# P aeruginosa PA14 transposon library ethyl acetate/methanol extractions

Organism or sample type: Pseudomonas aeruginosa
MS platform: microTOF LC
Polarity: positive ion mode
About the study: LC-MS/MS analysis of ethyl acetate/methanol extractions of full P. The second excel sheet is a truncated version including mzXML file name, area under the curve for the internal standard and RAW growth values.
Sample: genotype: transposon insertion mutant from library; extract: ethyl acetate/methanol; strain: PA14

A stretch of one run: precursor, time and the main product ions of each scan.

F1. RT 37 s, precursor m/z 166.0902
major, > 25 %: 103.0547, 120.0820. moderate, 5–25 %: 77.0383, 79.0533, 91.0536, 93.0700, 95.0480, 102.0466, 104.0570, 105.0465, 121.0853. minor, ≤ 5 %: 96.0508, 118.0670, 119.0731.

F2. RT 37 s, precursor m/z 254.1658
major, > 25 %: 195.1143. moderate, 5–25 %: 98.0582, 122.0994, 125.0714, 154.0749, 167.1198, 196.1177, 254.1642. minor, ≤ 5 %: 70.0598, 168.1220, 194.1408, 199.9114.

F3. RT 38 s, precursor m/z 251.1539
major, > 25 %: 110.0740, 195.1144. moderate, 5–25 %: 83.0606, 98.0602, 108.0809, 109.0639, 120.0791, 123.0518, 125.0740, 126.1109, 137.0465, 166.0622, 167.1180, 178.1347, 190.1297, 198.9373, 205.1453, 209.1358, 223.1684, 234.9384, 251.1551.

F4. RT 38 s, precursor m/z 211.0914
major, > 25 %: 168.0676, 196.0641, 211.0879. moderate, 5–25 %: 91.0514, 95.0415, 133.9747, 141.0601, 169.0706, 176.9966, 183.0888, 184.1003, 197.0790. minor, ≤ 5 %: 185.0749, 207.0211.

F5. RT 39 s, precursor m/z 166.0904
major, > 25 %: 103.0543, 120.0826. moderate, 5–25 %: 77.0400, 79.0518, 91.0535, 93.0703, 95.0487, 104.0576, 105.0458, 118.0650, 119.0741, 121.0866. minor, ≤ 5 %: 102.0471.

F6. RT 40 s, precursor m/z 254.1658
major, > 25 %: 195.1128. moderate, 5–25 %: 98.0584, 125.0728, 167.1178, 194.1318, 196.1155, 254.1629. minor, ≤ 5 %: 120.0860, 165.0615, 168.1200.

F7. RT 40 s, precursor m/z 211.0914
major, > 25 %: 168.0705, 183.0880, 211.0881. moderate, 5–25 %: 116.0484, 125.0679, 154.0647, 167.0739, 169.0688, 170.0697, 184.0815, 193.0764, 196.0617, 197.0685.

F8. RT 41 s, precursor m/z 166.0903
major, > 25 %: 103.0542, 120.0824. moderate, 5–25 %: 77.0387, 79.0547, 91.0521, 93.0693, 95.0489, 102.0466, 104.0579, 105.0460, 118.0644, 121.0854. minor, ≤ 5 %: 107.0515, 119.0718.

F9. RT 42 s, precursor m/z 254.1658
major, > 25 %: 167.1189, 195.1135, 196.1168. moderate, 5–25 %: 125.0725, 194.1315, 254.1637. minor, ≤ 5 %: 70.0610, 98.0614, 234.9532.

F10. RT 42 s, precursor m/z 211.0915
major, > 25 %: 168.0689, 183.0892, 196.0639. moderate, 5–25 %: 70.0629, 93.0389, 96.9901, 110.0713, 144.0739, 169.0717, 181.0819, 184.0964, 193.0234, 197.0648.

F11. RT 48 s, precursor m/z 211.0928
major, > 25 %: 168.0695, 183.0918, 196.0616, 211.0892. moderate, 5–25 %: 133.9892, 141.0562, 142.0533, 167.0737, 171.0268, 182.0813, 184.0916, 185.1006, 188.9797, 193.0762, 197.0675, 198.0768, 209.0893. minor, ≤ 5 %: 120.9536, 181.0873.

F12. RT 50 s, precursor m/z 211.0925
major, > 25 %: 168.0684, 183.0921, 196.0625. moderate, 5–25 %: 86.0969, 142.9894, 144.0355, 166.0703, 169.0767, 181.0817, 182.0866, 184.0962, 184.9447, 192.0768, 197.0658.

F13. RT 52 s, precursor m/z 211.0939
major, > 25 %: 168.0659, 183.0913, 196.0656. moderate, 5–25 %: 109.0704, 142.9817, 144.0737, 167.0656, 169.0718, 179.0545, 181.0730, 182.0887, 184.1048, 188.9710, 193.0762, 197.0665. minor, ≤ 5 %: 114.0928, 194.1078, 198.0710, 200.0644.

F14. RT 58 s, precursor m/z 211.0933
major, > 25 %: 168.0674, 183.0914. moderate, 5–25 %: 93.0447, 125.0676, 133.9816, 139.0456, 152.9508, 154.0643, 167.0635, 167.9295, 169.0706, 181.0813, 184.9963, 196.0586, 197.0573, 198.0855, 206.9745. minor, ≤ 5 %: 137.0834, 142.9890, 182.0827, 184.1044.

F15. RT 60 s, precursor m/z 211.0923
major, > 25 %: 168.0697, 183.0914, 196.0629, 197.0663, 211.0885. moderate, 5–25 %: 84.0800, 99.0913, 105.0407, 115.0477, 116.0480, 129.0623, 138.1301, 142.9889, 167.9478, 169.0734, 176.9790, 181.0812, 182.0843, 209.1350. minor, ≤ 5 %: 184.0920.

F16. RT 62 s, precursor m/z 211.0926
major, > 25 %: 168.0694, 183.0924, 196.0656. moderate, 5–25 %: 84.0451, 91.0573, 124.9751, 132.0777, 138.1303, 141.0749, 142.9892, 169.0748, 172.9661, 174.9838, 181.0729, 184.0979, 197.0630, 198.0678. minor, ≤ 5 %: 182.0778, 204.9075.

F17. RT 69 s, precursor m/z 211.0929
major, > 25 %: 168.0696, 183.0926, 196.0611, 197.0715. moderate, 5–25 %: 121.9583, 127.0863, 138.1231, 169.0711, 174.9757, 181.0819, 184.0953, 198.0861, 208.0495.

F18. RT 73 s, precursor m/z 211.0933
major, > 25 %: 168.0695, 183.0925, 196.0631. moderate, 5–25 %: 121.0795, 133.9815, 154.0641, 163.0769, 169.0730, 181.0791, 193.0756. minor, ≤ 5 %: 167.0704, 184.0847, 192.0673, 194.0777.

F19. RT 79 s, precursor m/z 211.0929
major, > 25 %: 168.0665, 183.0913, 196.0626. moderate, 5–25 %: 98.0539, 130.0709, 133.9818, 142.0532, 166.0618, 169.0651, 176.0034, 179.0629, 181.0728, 184.0872, 193.0789, 197.0822.

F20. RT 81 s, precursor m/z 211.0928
major, > 25 %: 168.0691, 183.0899, 196.0652. moderate, 5–25 %: 86.0968, 109.9976, 110.0778, 125.0750, 135.0909, 169.0807, 170.0779, 193.0762, 202.9144. minor, ≤ 5 %: 167.0663, 181.0816, 197.0709.

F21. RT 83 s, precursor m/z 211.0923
major, > 25 %: 168.0691, 183.0942. moderate, 5–25 %: 110.0713, 121.0519, 141.0449, 142.0535, 142.9971, 163.9579, 164.0232, 167.0658, 169.0749, 192.0681, 195.0388, 196.0609, 197.0711.

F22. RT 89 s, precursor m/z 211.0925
major, > 25 %: 168.0689, 169.0751, 183.0927, 211.0889. moderate, 5–25 %: 70.0662, 84.9592, 95.0476, 105.0475, 110.0712, 125.0750, 130.0565, 132.0266, 179.0716, 181.0809, 182.0898, 184.0934, 186.9611, 196.0672, 197.0688, 198.0858.

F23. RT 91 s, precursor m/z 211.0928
major, > 25 %: 168.0690, 183.0926, 196.0630, 211.0888. moderate, 5–25 %: 84.0392, 115.9658, 140.0471, 154.0724, 158.0777, 169.0720, 179.1055, 181.0728, 182.0820, 183.1544, 193.0760, 197.0651.

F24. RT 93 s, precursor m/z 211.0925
major, > 25 %: 168.0671, 183.0907, 196.0613. moderate, 5–25 %: 91.0574, 127.0789, 139.0533, 141.0557, 143.9818, 150.9789, 154.0765, 168.9906, 169.0764, 181.0758, 182.0825, 184.0826, 197.0767, 198.0858, 204.9533. minor, ≤ 5 %: 84.9650, 95.0006, 139.9643, 153.0930.

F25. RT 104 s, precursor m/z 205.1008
major, > 25 %: 115.0546, 118.0656, 142.0671, 143.0736, 144.0784, 146.0620. moderate, 5–25 %: 91.0536, 116.0566, 117.0615, 119.0715, 130.0658, 132.0798, 145.0797, 147.0643, 159.0921, 160.0854, 170.0605, 171.0628, 188.0723. minor, ≤ 5 %: 105.0738, 150.0329, 189.0704.

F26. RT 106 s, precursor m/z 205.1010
major, > 25 %: 117.0610, 118.0662, 142.0670, 143.0729, 144.0809, 146.0607. moderate, 5–25 %: 91.0559, 105.0672, 115.0557, 116.0606, 119.0696, 130.0655, 132.0815, 145.0779, 147.0662, 159.0943, 170.0611, 188.0715. minor, ≤ 5 %: 171.0631.

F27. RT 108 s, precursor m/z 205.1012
major, > 25 %: 115.0561, 118.0663, 143.0741, 144.0791, 146.0610. moderate, 5–25 %: 91.0538, 116.0593, 117.0607, 119.0703, 130.0647, 132.0793, 142.0659, 147.0635, 159.0890, 170.0614, 188.0749. minor, ≤ 5 %: 133.0853, 145.0807, 155.0612.

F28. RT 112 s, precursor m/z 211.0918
major, > 25 %: 168.0696, 183.0920, 196.0645, 211.0887. moderate, 5–25 %: 169.0728, 197.0682. minor, ≤ 5 %: 181.0790, 182.0842, 184.0927.

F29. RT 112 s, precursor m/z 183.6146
major, > 25 %: 83.0605, 93.0426, 110.0722. moderate, 5–25 %: 68.0482, 70.0636, 81.0455, 82.0586, 84.0568, 86.0935, 94.0497, 111.0497, 116.0646, 123.9300, 137.0438, 154.0963, 154.9600, 162.0921.

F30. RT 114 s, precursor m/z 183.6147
major, > 25 %: 110.0708. moderate, 5–25 %: 69.0668, 70.0609, 81.0456, 83.0630, 86.0955, 93.0417, 111.0781, 116.0690, 156.0730. minor, ≤ 5 %: 82.0529, 112.0731, 115.0960, 152.0933.

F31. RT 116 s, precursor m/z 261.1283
major, > 25 %: 98.0596, 107.0500, 119.0493, 136.0776, 154.0762, 155.0789. moderate, 5–25 %: 96.0724, 109.0638, 110.0713, 113.0740, 116.0690, 126.0823, 130.0567, 137.0718, 144.0891, 146.0621, 147.1094, 156.0809, 170.0614, 195.8496, 216.1156, 227.0834.

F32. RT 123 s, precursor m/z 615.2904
major, > 25 %: 247.1144. moderate, 5–25 %: 101.0681, 115.0888, 150.0599, 209.0960, 212.1045, 215.1415, 222.1272, 230.1183, 240.1227, 241.0798, 248.1131, 258.1078, 286.1437, 337.1857, 351.1617, 368.1634, 369.1696, 371.1754, 386.1614, 484.2404, 502.1605.

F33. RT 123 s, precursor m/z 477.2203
major, > 25 %: 150.0549, 151.0640, 157.0977, 214.0585, 229.1540, 378.1278. moderate, 5–25 %: 74.0588, 112.0728, 124.0362, 156.0884, 168.0630, 185.0917, 217.1206, 230.1591, 237.1173, 249.0838, 250.0884, 263.0597, 281.0739, 312.1902, 338.1703, 369.2132.

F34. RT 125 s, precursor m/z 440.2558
major, > 25 %: 167.0809, 212.1031. moderate, 5–25 %: 70.0644, 73.0804, 171.0760, 183.1504, 184.1118, 185.1574, 195.0781, 196.0606, 211.1452, 213.1025, 229.1485, 230.1185, 236.1039, 244.1711, 307.1696, 308.1653, 309.1500, 324.2198, 326.1906, 327.1683.

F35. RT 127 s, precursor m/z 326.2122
major, > 25 %: 70.0653, 86.0952, 116.0711, 183.1507, 185.1625, 213.1238. moderate, 5–25 %: 72.0782, 136.0782, 146.0237, 172.0455, 181.0997, 209.0918, 211.1008, 211.1539, 214.1252, 215.1389, 221.1009, 229.1590, 257.0277, 315.7261, 321.1974, 322.1890.

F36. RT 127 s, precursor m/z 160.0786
major, > 25 %: 160.0746. moderate, 5–25 %: 91.0532, 95.0510, 116.0485, 117.0550, 118.0660, 131.0690, 142.0687, 145.0509. minor, ≤ 5 %: 104.0830, 105.0738.

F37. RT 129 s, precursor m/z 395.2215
major, > 25 %: 110.0712, 155.0942, 217.1185, 249.0978, 266.1250. moderate, 5–25 %: 70.0609, 129.1033, 180.1137, 183.1514, 208.1136, 209.1015, 213.1180, 221.1056, 244.1288, 245.1223, 322.1737, 327.1548, 328.1380, 339.2190, 346.1750, 358.1888, 363.1723.

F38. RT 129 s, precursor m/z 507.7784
major, > 25 %: 70.0643, 191.0798, 209.0946, 213.1240, 217.1179, 235.1175, 237.1124, 266.1319, 314.1683, 328.1802, 345.1708, 474.2110. moderate, 5–25 %: 110.0712, 156.0758, 203.1017, 208.1049, 244.1289, 267.1324, 277.1175, 318.1580, 346.1586, 473.2184.

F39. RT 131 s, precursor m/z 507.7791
major, > 25 %: 217.1182, 314.1723. moderate, 5–25 %: 155.0934, 181.1000, 183.1473, 191.0835, 208.1103, 235.1217, 237.1195, 246.1207, 266.1256, 300.1421, 315.1728, 327.1529, 328.1859, 339.2077, 345.1623, 346.1587, 363.1790, 446.2120, 473.2213, 474.2143.

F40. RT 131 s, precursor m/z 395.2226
major, > 25 %: 110.0707, 155.0930, 217.1201, 249.0947, 266.1269. moderate, 5–25 %: 70.0622, 176.0850, 181.0940, 183.1486, 207.1207, 209.0913, 211.1439, 221.1100, 231.0867, 245.1324, 279.1493, 300.1516, 314.1623, 322.1804, 339.2039, 345.1650, 363.1844.

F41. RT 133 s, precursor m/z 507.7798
major, > 25 %: 110.0715, 217.1197, 266.1267, 314.1714, 363.1799, 474.2089. moderate, 5–25 %: 84.0451, 155.0942, 181.0988, 191.0824, 208.1095, 213.1232, 218.1222, 235.1201, 246.1194, 315.1750, 328.1823, 345.1669, 346.1550, 446.2179, 473.2271, 491.2333.

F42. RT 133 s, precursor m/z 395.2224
major, > 25 %: 110.0718, 155.0917, 217.1197, 221.1022, 249.0990, 266.1255. moderate, 5–25 %: 70.0645, 181.1052, 204.0782, 205.1120, 207.1231, 208.1044, 211.1409, 218.1188, 226.1446, 248.1148, 250.1039, 267.1236, 314.1765, 322.1747, 327.1581, 363.1812.

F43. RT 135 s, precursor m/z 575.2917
major, > 25 %: 120.0806, 217.1325, 226.1211, 245.1313, 331.1608, 428.2121, 429.2227, 447.2540, 530.2847. moderate, 5–25 %: 70.0662, 115.0890, 136.0705, 183.1460, 195.1152, 223.1621, 227.1328, 244.1240, 266.1139, 304.2005, 323.1695, 332.1662, 350.2089.

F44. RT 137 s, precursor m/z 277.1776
major, > 25 %: 70.0645, 84.0457, 98.0592, 147.0793, 169.1348, 183.1514, 211.1457, 227.1020. moderate, 5–25 %: 86.0950, 87.0907, 95.0724, 100.0752, 120.0789, 130.0524, 167.1562, 170.1277, 197.1268, 212.1488, 226.1140, 244.1282, 255.1098, 264.2039.

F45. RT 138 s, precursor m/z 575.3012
major, > 25 %: 120.0836, 217.1324, 245.1276, 331.1637, 428.2086, 429.2197. moderate, 5–25 %: 70.0637, 126.0559, 183.1460, 198.1260, 211.1353, 216.1002, 218.1368, 223.1526, 226.1192, 229.1571, 234.1084, 244.1257, 430.2124, 447.2506, 470.2394, 575.3056.

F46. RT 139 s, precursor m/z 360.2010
major, > 25 %: 70.0651, 229.1553, 230.1547, 263.1414. moderate, 5–25 %: 86.0968, 104.0522, 116.0727, 120.0815, 132.1071, 156.1205, 183.1508, 184.1402, 185.1527, 197.1181, 201.1209, 213.0714, 217.1304, 221.0911, 247.1170, 251.1346, 267.1706, 330.1342.

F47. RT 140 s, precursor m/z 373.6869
major, > 25 %: 129.0988, 167.0824, 195.0788. moderate, 5–25 %: 71.0674, 84.0802, 114.0520, 127.0861, 131.0907, 132.0778, 169.0778, 178.0526, 187.1006, 197.1271, 206.1138, 211.1482, 217.1303, 224.0962, 227.1148, 244.1661, 259.0649, 264.1331, 265.1325.

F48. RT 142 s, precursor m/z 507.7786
major, > 25 %: 70.0648, 217.1199, 266.1192, 314.1689, 328.1693. moderate, 5–25 %: 110.0708, 155.0913, 183.1547, 191.0776, 192.0945, 209.0893, 265.1534, 300.1647, 309.0790, 310.1501, 319.1100, 327.1509, 339.2062, 346.1672, 364.2290, 383.2334, 473.2204.

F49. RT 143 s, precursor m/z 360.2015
major, > 25 %: 229.1559. moderate, 5–25 %: 70.0641, 104.0541, 183.1491, 230.1567. minor, ≤ 5 %: 181.0981, 201.1074.

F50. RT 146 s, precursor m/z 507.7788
major, > 25 %: 181.0987, 217.1196, 255.1122, 300.1360, 314.1699, 328.1614, 345.1710, 474.2017. moderate, 5–25 %: 155.0935, 226.1186, 227.1207, 229.1559, 235.1152, 245.1207, 249.0960, 266.1232, 310.1642, 329.1740, 346.1529, 360.1895, 363.1802, 446.2171.

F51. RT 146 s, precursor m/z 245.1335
major, > 25 %: 120.0814, 154.0741. moderate, 5–25 %: 70.0662, 84.0861, 98.0625, 110.0713, 115.0891, 130.0712, 133.0761, 136.0707, 153.0704, 155.0712, 172.1119, 186.0907, 190.0768, 199.1228, 203.1325, 217.1341, 223.1242, 228.1123, 245.1307.

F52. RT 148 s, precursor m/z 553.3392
major, > 25 %: 212.1039, 229.1556. moderate, 5–25 %: 86.0983, 183.1502, 184.1076, 195.0787, 211.1462, 230.1514, 244.1275, 267.1364, 307.1759, 308.1576, 309.1474, 310.1613, 325.1931, 326.1903, 343.1968, 423.2232, 440.2478, 553.3389. minor, ≤ 5 %: 227.1086, 536.3035.

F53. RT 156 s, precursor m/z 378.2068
major, > 25 %: 70.0656, 86.0972, 157.0613, 167.0811, 184.1066, 203.0663, 212.1059, 229.1546, 239.1429, 309.1454. moderate, 5–25 %: 87.0993, 120.0810, 139.0836, 175.0740, 183.0772, 201.1262, 249.0886, 298.1379, 300.1219, 308.1523, 310.1465, 316.1682.

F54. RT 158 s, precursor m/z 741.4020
major, > 25 %: 183.1472, 230.1135, 337.2267, 365.2148, 484.2888, 512.2825. moderate, 5–25 %: 120.0793, 127.0865, 155.0841, 218.1353, 229.1522, 231.1222, 244.1267, 245.1267, 252.1309, 284.1403, 366.2163, 441.2412, 485.2856, 513.2896, 594.3267, 741.3978.

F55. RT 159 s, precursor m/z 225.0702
major, > 25 %: 179.0606, 207.0545. moderate, 5–25 %: 152.0522, 153.0454, 170.0617, 180.0648, 197.0687, 208.0605. minor, ≤ 5 %: 171.0525.

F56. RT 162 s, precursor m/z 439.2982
major, > 25 %: 183.1505, 211.1459, 229.1555. moderate, 5–25 %: 70.0642, 86.0958, 98.0594, 116.0707, 184.1526, 212.1480, 324.2289, 326.2075.

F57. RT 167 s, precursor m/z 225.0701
major, > 25 %: 179.0614, 207.0555. moderate, 5–25 %: 152.0476, 171.0558, 180.0632, 197.0715, 208.0634, 225.0690. minor, ≤ 5 %: 181.0778.

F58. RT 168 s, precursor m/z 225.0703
major, > 25 %: 179.0613, 207.0559. moderate, 5–25 %: 152.0492, 171.0585, 180.0625, 197.0717, 208.0582. minor, ≤ 5 %: 153.0458, 181.0703.

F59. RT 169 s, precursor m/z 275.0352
major, > 25 %: 275.0330. moderate, 5–25 %: 119.0336, 123.0093, 137.0029, 140.9691, 162.0535, 170.0613, 186.0994, 206.0224, 272.2056, 273.1634. minor, ≤ 5 %: 198.0052, 201.1297, 214.1148, 247.0404, 258.1425, 260.0098.

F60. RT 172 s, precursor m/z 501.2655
major, > 25 %: 136.0784, 155.0816, 183.1496, 213.0875, 230.1159, 231.1153, 233.1326, 252.1390, 261.1230, 337.2209. moderate, 5–25 %: 70.0659, 120.0803, 127.0846, 133.0623, 204.1396, 217.1356, 240.1743, 245.1290, 253.1390, 301.1937, 365.2155, 408.1898.

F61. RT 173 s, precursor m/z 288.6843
major, > 25 %: 110.0708, 178.1315, 223.1562. moderate, 5–25 %: 70.0652, 93.0450, 95.0601, 116.0698, 179.1425, 206.1356, 224.1485, 251.1517. minor, ≤ 5 %: 68.0535, 86.0970, 107.0563, 111.0808, 145.0779, 181.1162, 193.1385, 199.1012, 225.1570, 233.1430, 252.1562.

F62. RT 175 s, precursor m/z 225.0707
major, > 25 %: 179.0625, 207.0583. moderate, 5–25 %: 152.0490, 180.0663, 181.0755, 197.0682, 208.0594, 225.0688.

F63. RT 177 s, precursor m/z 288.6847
major, > 25 %: 110.0716, 178.1347, 223.1551. moderate, 5–25 %: 81.0398, 93.0415, 111.0749, 116.0709, 179.1309, 206.1349, 224.1578, 233.1426, 251.1506, 252.1522. minor, ≤ 5 %: 70.0612, 86.0943, 138.0683, 149.1051, 166.0620, 215.1326, 218.1347, 221.1576, 253.1589.
